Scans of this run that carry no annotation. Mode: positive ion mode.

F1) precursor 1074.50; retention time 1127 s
(1053.4510,100) / (1051.6199,99) / (1052.7245,82) / (1060.1047,73) / (1058.7166,73) / (1063.5280,69) / (926.1967,64) / (1070.6022,64) / (1054.7180,63) / (1067.7976,55)

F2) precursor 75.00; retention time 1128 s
(59.0498,100) / (69.0429,25) / (70.0633,17) / (72.0802,14) / (53.0387,14) / (53.0006,13) / (61.0273,13) / (55.0562,9) / (56.0499,6) / (72.0441,6)

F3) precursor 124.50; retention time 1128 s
(118.0881,100) / (58.0659,50) / (59.0505,43) / (73.0654,36) / (121.0316,21) / (65.0389,18) / (72.0806,17) / (59.0730,16) / (122.0988,14) / (108.0813,12)

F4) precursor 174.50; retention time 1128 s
(158.1560,100) / (149.0247,52) / (105.0340,36) / (135.0460,34) / (162.1143,27) / (77.0394,24) / (135.1034,24) / (102.0932,22) / (163.0766,21) / (155.1096,18)

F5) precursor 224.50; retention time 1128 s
(205.1587,100) / (149.0230,67) / (220.1821,25) / (159.0654,24) / (161.0965,21) / (177.0542,20) / (173.0810,20) / (219.1742,18) / (217.1064,16) / (221.1827,16)

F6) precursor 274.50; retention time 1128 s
(149.0218,100) / (150.0236,13) / (256.2990,8) / (205.0835,7)

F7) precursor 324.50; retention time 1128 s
(163.0745,100) / (105.0329,27) / (304.2975,27) / (147.0792,20) / (164.0787,14) / (311.2331,10) / (317.2057,10) / (305.3026,10) / (295.2095,9) / (313.2404,9)

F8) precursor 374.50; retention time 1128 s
(163.0760,100) / (299.1627,81) / (199.0734,65) / (365.1384,23) / (164.0790,18) / (105.0339,14) / (300.1642,14) / (149.0233,11) / (329.2498,11) / (101.0958,10)

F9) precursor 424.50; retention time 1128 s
(421.2356,100) / (399.2505,76) / (400.3434,62) / (400.2533,60) / (401.3447,35) / (401.2558,30) / (422.2359,26) / (299.1604,26) / (419.3031,25) / (391.2884,24)

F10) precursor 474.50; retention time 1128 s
(467.2606,100) / (371.2066,74) / (241.0705,69) / (297.1336,61) / (445.2856,60) / (341.0152,45) / (445.1185,42) / (223.0599,35) / (195.0634,33) / (429.0863,27)

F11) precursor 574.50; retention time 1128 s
(569.3185,100) / (553.3399,72) / (563.3397,63) / (561.3224,58) / (564.3386,53) / (571.3471,43) / (555.3777,40) / (559.2988,37) / (570.3370,35) / (551.3990,28)

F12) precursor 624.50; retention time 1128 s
(610.1851,100) / (611.1863,67) / (620.4223,65) / (612.1872,63) / (619.3806,57) / (355.0723,53) / (621.4099,33) / (616.1790,30) / (613.1856,28) / (607.3615,22)

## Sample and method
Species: Homo sapiens
Mass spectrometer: TripleTOF 5600+
Clinical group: NASH with hepatocellular carcinoma
Material: serum
Method: SWATH positive mode
Study: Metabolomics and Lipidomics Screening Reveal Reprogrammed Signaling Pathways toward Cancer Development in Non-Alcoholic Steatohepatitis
